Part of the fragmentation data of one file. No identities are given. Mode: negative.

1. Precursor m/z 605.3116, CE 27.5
Vs (above 60% of base peak): 78.9580 233.0950. S (25-60%): 96.9687. M (5-25%): 96.9595 234.0984. W (below 5%): 191.0560.

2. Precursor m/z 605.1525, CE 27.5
Vs (above 60% of base peak): 161.0239 195.0660. S (25-60%): 133.0288 151.0759 365.0883 561.1621. M (5-25%): 111.0442 125.0236 135.0444 162.0273 179.0345 196.0693 562.1662. W (below 5%): 59.0127 61.9872 81.0334 96.9592 109.0651 132.0209 191.0560 299.0204 366.0916.

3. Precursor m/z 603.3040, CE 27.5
Vs (above 60% of base peak): 88.9871 89.0234. M (5-25%): 60.9920 88.0030. W (below 5%): 59.0126 78.9581 87.0078 148.9094 277.2181 324.9793.

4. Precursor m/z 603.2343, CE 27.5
Vs (above 60% of base peak): 96.9592. W (below 5%): 59.0126 71.0127 78.9579 79.9563 89.0235 98.0239 191.0559.

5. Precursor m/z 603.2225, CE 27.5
Vs (above 60% of base peak): 59.0126. S (25-60%): 71.0127 73.0284 101.0235. M (5-25%): 78.9580 83.0128 89.0233 96.9686 113.0236 149.0449 161.0450 233.0951. W (below 5%): 60.0161 85.0284 119.0341 125.0239 131.0341 143.0344 155.0347 191.0560 203.0561 221.0667.

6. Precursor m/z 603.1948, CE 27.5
Vs (above 60% of base peak): 152.0109 603.1943. S (25-60%): 108.0208. M (5-25%): 109.0290 111.0807 153.0183 163.0396 173.0815 429.1048. W (below 5%): 57.0334 71.0128 72.9920 83.0492 85.0285 101.0237 113.0238 119.0494 135.0442 191.0559 315.0741 447.1148 559.2028.

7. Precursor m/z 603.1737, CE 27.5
Vs (above 60% of base peak): 119.0495 163.0396. S (25-60%): 233.0950 457.1362. M (5-25%): 72.9920 78.9579 96.9687 117.0337 145.0289 191.0558 439.1252 458.1396 603.1693. W (below 5%): 59.0127 71.0128 85.0284 93.0335 101.0236 113.0237 120.0528 164.0432 173.0452.

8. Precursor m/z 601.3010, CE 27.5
Vs (above 60% of base peak): 78.9579 251.1057. S (25-60%): 96.9686. M (5-25%): 252.1094. W (below 5%): 191.0559.

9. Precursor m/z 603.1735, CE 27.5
Vs (above 60% of base peak): 161.0239. S (25-60%): 133.0288 559.1832. M (5-25%): 135.0445 163.0395 178.0632 179.0347 365.0883 560.1869. W (below 5%): 59.0127 71.0127 132.0211 134.0360 162.0273 193.0867 243.0297 271.0249 313.0361 314.0428 315.0516 463.7295 517.1735.

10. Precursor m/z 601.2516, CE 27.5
Vs (above 60% of base peak): 88.9870. M (5-25%): 60.9919 89.0234. W (below 5%): 59.0126 72.9919 87.0078 88.0029 89.9904 331.1924 349.2026.

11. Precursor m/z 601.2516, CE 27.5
Vs (above 60% of base peak): 88.9870. M (5-25%): 60.9919 89.0234. W (below 5%): 59.0126 87.0078 88.0031.

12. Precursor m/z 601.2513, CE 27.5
Vs (above 60% of base peak): 88.9870. M (5-25%): 60.9919 89.0234. W (below 5%): 59.0126 71.0127 85.0285 87.0078 88.0029 89.9902 109.0285 191.0553 303.1968 329.1761 347.1869 463.2270.

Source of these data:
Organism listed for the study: Solidago canadensis
Instrument: Q Exactive
Title: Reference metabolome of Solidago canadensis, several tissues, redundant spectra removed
